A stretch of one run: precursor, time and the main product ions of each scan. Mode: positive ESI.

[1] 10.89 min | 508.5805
[
508.5781, 100.0
441.2964, 27.8
437.2352, 7.6
442.2964, 7.1
256.2604, 6.6
506.5574, 6.4
443.3084, 6.1
327.2164, 5.2
438.2499, 5.0
202.9922, 4.6
]

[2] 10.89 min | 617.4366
[
617.4357, 100.0
614.3356, 16.4
615.3234, 11.1
577.4257, 10.5
431.1874, 10.1
584.4002, 10.1
175.1472, 9.8
574.3308, 9.6
226.9494, 9.4
417.2020, 9.4
]

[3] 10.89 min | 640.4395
[
640.4321, 100.0
283.2603, 31.4
226.9517, 31.1
638.3852, 27.8
267.1756, 23.2
569.3039, 20.5
243.0241, 19.5
638.4461, 19.2
311.2928, 18.9
258.0998, 18.2
]

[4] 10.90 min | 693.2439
[
693.2437, 100.0
633.2189, 10.5
593.2712, 8.4
585.2429, 6.8
675.2267, 6.7
597.2463, 6.2
549.2758, 6.0
598.2552, 6.0
636.2833, 5.9
226.9496, 5.8
]

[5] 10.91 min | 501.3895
[
501.3897, 100.0
226.9518, 84.6
158.9644, 26.7
320.8653, 23.1
362.9332, 23.1
457.3083, 14.6
430.9101, 13.4
499.3286, 12.6
249.1079, 11.7
254.1348, 11.7
]

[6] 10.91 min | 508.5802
[
508.5808, 100.0
441.2968, 20.9
227.1317, 15.7
442.3038, 13.6
437.2389, 8.2
256.2645, 8.0
506.5671, 7.4
270.3145, 6.7
226.9518, 6.6
282.3162, 6.6
]

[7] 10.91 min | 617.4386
[
617.4365, 100.0
614.3475, 18.8
615.3488, 13.7
288.8578, 13.5
349.1776, 13.5
451.2233, 11.7
158.9640, 10.3
413.7462, 10.0
489.3162, 9.4
129.9884, 9.0
]

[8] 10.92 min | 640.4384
[
226.9513, 100.0
158.9619, 65.0
311.2941, 54.4
173.0990, 51.4
312.2956, 51.4
607.8602, 51.4
350.3799, 49.5
637.3074, 49.5
200.9503, 48.5
469.9128, 47.5
]

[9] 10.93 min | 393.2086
[
393.2096, 100.0
391.1889, 10.1
223.1275, 3.9
201.9675, 3.7
240.9071, 3.7
311.1434, 3.6
287.1423, 3.3
350.9840, 3.3
158.0900, 3.3
158.9622, 3.3
]

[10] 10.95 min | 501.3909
[
226.9511, 100.0
501.3890, 37.9
437.2345, 17.9
298.0363, 15.3
457.3133, 14.6
362.9271, 14.4
297.0922, 13.4
90.9777, 12.8
430.9028, 12.8
499.2890, 12.4
]

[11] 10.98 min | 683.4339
[
683.4362, 100.0
441.2926, 11.5
681.4189, 11.3
158.9613, 11.2
455.3160, 11.2
639.3105, 10.4
598.9122, 10.2
243.1901, 9.5
398.3770, 9.5
242.9450, 9.1
]

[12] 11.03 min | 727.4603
[
727.4606, 100.0
226.9508, 23.2
685.4271, 21.8
320.8604, 14.7
725.5067, 12.5
592.8082, 11.2
252.8755, 11.1
725.4002, 10.9
412.2857, 10.6
725.1157, 9.2
]

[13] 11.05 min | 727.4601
[
727.4592, 100.0
226.9502, 12.0
657.3705, 8.4
660.7994, 7.9
320.8643, 7.2
431.3085, 7.2
158.9617, 6.7
685.4350, 6.7
686.4498, 6.4
725.8494, 6.4
]

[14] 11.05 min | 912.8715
[
494.5664, 100.0
495.5686, 46.0
226.9491, 10.6
362.9241, 10.5
496.5723, 10.4
491.4335, 9.3
522.5993, 8.1
498.9081, 7.1
430.9035, 6.5
265.9546, 5.7
]

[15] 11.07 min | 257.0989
[
257.1005, 100.0
239.1501, 9.4
255.1893, 7.2
189.1285, 6.8
255.1530, 6.8
255.1232, 6.1
177.1131, 5.7
215.8805, 5.7
90.9777, 5.6
184.0797, 5.0
]

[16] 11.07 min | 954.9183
[
522.5968, 100.0
523.5972, 33.8
524.6123, 15.5
536.6086, 11.5
430.9129, 8.0
243.9506, 7.3
494.5563, 7.1
362.9201, 5.9
525.6182, 5.4
226.9549, 5.4
]

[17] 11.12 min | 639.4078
[
639.4097, 100.0
569.3179, 18.3
637.5342, 9.9
283.2648, 9.6
227.9588, 8.4
623.7122, 7.8
331.1910, 7.5
614.9703, 7.0
166.0152, 6.6
605.4720, 6.6
]

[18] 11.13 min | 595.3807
[
595.3818, 100.0
593.4792, 30.7
525.2897, 17.5
226.9562, 17.1
158.9679, 16.7
309.2103, 15.7
189.0306, 13.8
452.3938, 11.5
575.4631, 11.3
593.5915, 11.3
]

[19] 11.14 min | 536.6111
[
536.6122, 100.0
226.9512, 16.4
265.9636, 14.2
254.2830, 13.1
492.5592, 13.1
333.9514, 10.7
158.9686, 9.5
336.9404, 8.8
270.3313, 8.1
465.7853, 7.5
]

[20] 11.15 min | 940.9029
[
522.5948, 100.0
523.5999, 37.0
494.5649, 27.8
226.9513, 27.6
362.9294, 22.9
495.5670, 12.8
566.9045, 8.5
430.9098, 8.3
496.5677, 7.3
158.9641, 7.0
]

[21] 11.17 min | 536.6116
[
536.6101, 100.0
265.9615, 19.1
534.5966, 16.1
492.5432, 13.2
534.3666, 13.2
533.3680, 11.0
226.9483, 9.2
408.7810, 8.7
122.0920, 8.4
280.2961, 8.2
]

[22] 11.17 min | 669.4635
[
669.4622, 100.0
226.9491, 39.1
667.4020, 34.6
311.2957, 25.5
430.9199, 22.4
362.9170, 20.8
294.9363, 17.3
158.9660, 16.1
498.9015, 14.8
667.5504, 13.6
]

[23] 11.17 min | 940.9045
[
522.5939, 100.0
523.5991, 40.6
495.5666, 21.8
226.9508, 19.7
494.5635, 14.9
524.6041, 13.5
634.8583, 10.3
362.9254, 10.2
129.9852, 9.9
430.9243, 8.2
]

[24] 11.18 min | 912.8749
[
494.5621, 100.0
495.5679, 57.6
226.9521, 22.5
909.6057, 8.3
494.6783, 8.0
522.5922, 5.3
773.9645, 4.8
358.1180, 4.7
523.6113, 4.7
309.9921, 4.6
]

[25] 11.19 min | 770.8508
[
226.9503, 100.0
430.9138, 41.7
362.9255, 26.4
498.8987, 26.2
158.9661, 25.8
566.8954, 18.9
431.9148, 13.2
494.5577, 13.2
767.5140, 12.8
375.2167, 12.6
]

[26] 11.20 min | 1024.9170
[
494.5638, 100.0
495.5683, 41.0
226.9550, 17.9
158.9586, 12.6
522.5914, 12.6
1021.8585, 11.6
597.2094, 11.3
362.9232, 10.9
408.2703, 10.7
363.9328, 9.6
]

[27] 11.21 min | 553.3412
[
551.3493, 100.0
497.2763, 54.0
498.2781, 25.4
551.6205, 24.2
551.8307, 17.5
550.6299, 16.8
226.9490, 11.6
499.2752, 10.7
133.9803, 10.4
482.2607, 10.2
]

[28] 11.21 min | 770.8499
[
226.9516, 100.0
158.9623, 62.8
122.0991, 51.5
498.8987, 47.4
430.9141, 31.7
634.8802, 31.7
294.9376, 22.6
566.8907, 21.5
362.9258, 20.9
439.3296, 17.4
]

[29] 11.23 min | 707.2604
[
707.2593, 100.0
430.9054, 20.3
705.5018, 16.4
226.9512, 16.0
676.2435, 13.3
362.9251, 12.9
671.2737, 11.2
432.9084, 10.8
158.9600, 10.0
498.8990, 9.8
]

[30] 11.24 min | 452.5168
[
452.5158, 100.0
103.0435, 19.4
254.2878, 18.5
450.2956, 14.8
300.9626, 14.2
371.1648, 14.2
292.8627, 13.9
214.9742, 13.6
226.2536, 13.3
337.8462, 13.0
]

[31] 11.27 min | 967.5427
[
522.5947, 100.0
523.6025, 75.8
226.9527, 30.8
967.5482, 27.0
494.5650, 24.6
362.9167, 17.6
469.3262, 17.1
352.8914, 14.9
707.2713, 14.5
216.9191, 13.8
]

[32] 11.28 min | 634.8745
[
226.9501, 100.0
362.9286, 46.1
158.9649, 41.5
430.9151, 32.4
569.3078, 16.7
498.9095, 16.3
632.4526, 15.9
414.2783, 13.7
431.9196, 13.7
349.2050, 12.4
]

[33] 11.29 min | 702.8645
[
226.9507, 100.0
430.9147, 44.0
158.9656, 43.9
498.9032, 29.1
566.8896, 15.5
362.9247, 14.8
431.9087, 12.6
322.1830, 12.1
561.1681, 11.4
699.7678, 11.0
]

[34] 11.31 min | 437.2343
[
437.2340, 100.0
168.9945, 8.6
331.2146, 8.6
371.1616, 7.8
172.1134, 7.3
344.0573, 7.3
184.8903, 7.2
214.2597, 7.2
395.1919, 7.2
417.2599, 7.2
]

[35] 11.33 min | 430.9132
[
226.9514, 100.0
429.3153, 15.4
158.9633, 12.4
294.9396, 8.4
149.0265, 7.2
227.9540, 6.6
415.2630, 6.3
429.2106, 5.1
141.1720, 4.2
227.9991, 4.2
]

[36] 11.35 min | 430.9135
[
226.9507, 100.0
158.9635, 17.0
429.3213, 12.4
415.2592, 9.7
429.2792, 8.6
428.3670, 5.1
362.9298, 4.5
311.2897, 4.2
320.8614, 4.1
]

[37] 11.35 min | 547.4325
[
547.4338, 100.0
291.1918, 10.5
544.5459, 8.5
503.4982, 5.1
199.1409, 3.9
481.2614, 3.9
545.5529, 3.6
292.2043, 3.4
298.3076, 3.4
508.9743, 3.3
]

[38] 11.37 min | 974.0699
[
494.5640, 100.0
495.5695, 56.7
226.9506, 37.7
430.9089, 17.1
838.8461, 11.9
522.6035, 11.6
294.9337, 10.4
447.8939, 8.3
158.9653, 8.2
496.5664, 8.2
]

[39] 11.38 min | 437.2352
[
437.2329, 100.0
129.9884, 11.1
184.8850, 7.2
271.1693, 7.2
151.0288, 7.0
322.8644, 6.3
320.8630, 6.2
327.3464, 6.2
301.1804, 6.1
434.2805, 6.1
]

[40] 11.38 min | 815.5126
[
815.5162, 100.0
226.9480, 28.8
158.9619, 19.4
242.9282, 18.5
270.9694, 15.4
107.9649, 11.9
294.8656, 11.7
340.1954, 11.2
285.0246, 11.0
542.9198, 10.6
]

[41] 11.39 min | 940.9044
[
522.5967, 100.0
494.5653, 93.8
523.5984, 63.8
226.9522, 45.2
495.5671, 32.4
430.9170, 16.8
566.8959, 16.0
158.9646, 14.3
508.5806, 13.9
634.8829, 12.2
]

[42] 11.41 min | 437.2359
[
437.2341, 100.0
371.1561, 12.8
434.2837, 11.0
239.1550, 8.6
304.9667, 7.4
253.8932, 7.0
368.3324, 6.9
304.1922, 6.3
434.3374, 6.2
333.1506, 6.0
]

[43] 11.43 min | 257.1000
[
257.0982, 100.0
187.0590, 10.2
198.2315, 8.1
253.3043, 7.7
180.1476, 7.6
239.1156, 7.1
137.0922, 5.6
239.1463, 5.6
]

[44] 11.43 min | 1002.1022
[
522.5963, 100.0
523.5955, 24.4
226.9485, 18.9
430.9172, 12.2
547.4343, 10.9
524.6049, 8.9
158.9633, 6.5
362.9256, 6.4
256.9664, 5.5
801.8417, 5.4
]

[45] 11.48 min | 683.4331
[
683.4320, 100.0
226.9492, 6.9
342.0142, 6.9
613.3416, 6.9
547.4337, 6.4
391.2141, 6.3
406.9537, 5.8
680.4152, 5.8
640.4509, 5.7
173.1647, 5.6
]

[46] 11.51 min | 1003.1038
[
522.5969, 100.0
523.5990, 33.1
226.9496, 30.5
702.8747, 13.8
702.8452, 10.0
494.5655, 9.6
1001.5128, 8.5
362.9317, 8.3
430.9166, 8.1
566.8862, 8.1
]

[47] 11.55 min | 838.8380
[
226.9517, 100.0
430.9163, 23.9
702.8643, 21.7
566.8987, 19.1
265.9572, 14.7
634.8743, 12.8
362.9292, 11.6
522.6156, 11.6
772.4714, 11.6
178.1743, 10.6
]

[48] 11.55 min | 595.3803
[
595.3815, 100.0
593.3698, 23.9
226.9511, 22.3
525.2913, 21.5
362.9268, 17.3
593.4833, 16.9
158.9624, 15.1
235.0958, 12.9
510.2959, 11.3
173.0814, 10.9
]

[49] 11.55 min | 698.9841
[
226.9523, 100.0
566.8923, 58.7
698.9916, 54.2
430.9147, 52.1
697.4423, 49.6
362.9266, 40.4
696.6594, 33.5
634.8757, 31.5
271.0819, 25.5
311.2992, 22.9
]

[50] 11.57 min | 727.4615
[
727.4584, 100.0
685.4351, 32.8
686.4412, 28.2
725.4686, 10.3
226.9559, 10.1
592.8136, 10.1
634.8730, 10.0
687.4316, 9.4
456.8987, 8.3
249.9269, 8.2
]

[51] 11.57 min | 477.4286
[
228.2287, 100.0
256.2632, 87.9
477.4268, 60.6
226.9524, 29.2
371.1506, 24.1
271.1241, 23.7
284.3011, 20.1
149.8380, 18.6
441.2982, 18.6
475.1992, 18.6
]

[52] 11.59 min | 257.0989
[
257.0997, 100.0
119.0815, 9.3
136.0733, 8.1
187.0535, 7.9
159.0898, 7.7
255.1986, 7.2
195.0860, 6.9
160.0930, 6.7
169.0745, 6.4
85.0590, 5.5
]

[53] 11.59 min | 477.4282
[
477.4214, 100.0
256.2616, 47.4
284.2858, 34.5
228.2349, 28.3
475.7941, 20.1
270.2817, 19.1
475.0938, 19.1
298.3114, 16.8
475.4164, 16.8
270.9955, 16.4
]

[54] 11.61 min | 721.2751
[
721.2753, 100.0
676.2383, 42.2
718.8196, 34.8
226.9506, 21.3
561.1601, 21.2
675.2341, 17.6
677.2534, 17.6
685.4361, 17.6
158.9614, 14.4
678.2410, 14.2
]

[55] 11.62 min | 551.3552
[
551.3536, 100.0
481.2593, 34.5
311.3012, 20.0
548.4304, 15.8
265.9624, 15.6
299.2012, 12.1
203.0322, 11.4
282.3037, 11.2
226.2658, 11.0
484.8844, 10.8
]

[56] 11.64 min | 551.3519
[
551.3512, 100.0
481.2549, 26.4
482.2736, 17.5
263.1413, 11.3
519.8561, 10.3
298.3464, 10.1
254.2840, 9.9
492.5488, 9.6
504.2615, 9.4
464.5244, 9.3
]

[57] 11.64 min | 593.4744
[
525.2934, 100.0
593.4778, 92.2
337.2397, 71.5
509.2869, 66.4
590.6108, 63.8
526.2891, 62.1
268.2996, 61.2
538.6135, 58.6
388.8526, 57.8
591.3797, 56.9
]

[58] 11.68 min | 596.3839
[
525.4161, 100.0
159.0021, 98.3
431.0097, 74.6
547.3970, 71.2
363.0148, 64.4
593.6217, 64.4
538.7159, 62.7
594.7987, 61.8
227.0072, 55.1
542.4186, 55.1
]

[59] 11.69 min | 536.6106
[
227.0596, 100.0
130.0506, 69.1
533.8395, 62.7
534.7850, 60.9
122.1535, 60.0
534.8345, 55.5
259.2124, 53.7
193.1813, 50.9
476.5609, 46.4
208.9892, 45.5
]

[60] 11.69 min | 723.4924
[
721.6268, 100.0
499.4879, 67.5
685.7612, 40.2
420.4818, 32.5
295.0848, 31.4
678.5730, 29.9
227.0619, 26.9
419.4734, 26.2
677.5714, 25.8
686.7704, 24.7
]

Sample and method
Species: Cyanobacteria
Mass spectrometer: maXis
Preparation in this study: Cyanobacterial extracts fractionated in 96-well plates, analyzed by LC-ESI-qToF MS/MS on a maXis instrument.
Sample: method: LC-ESI-qToF MS/MS, maXis
Dataset: Cyanobacteria
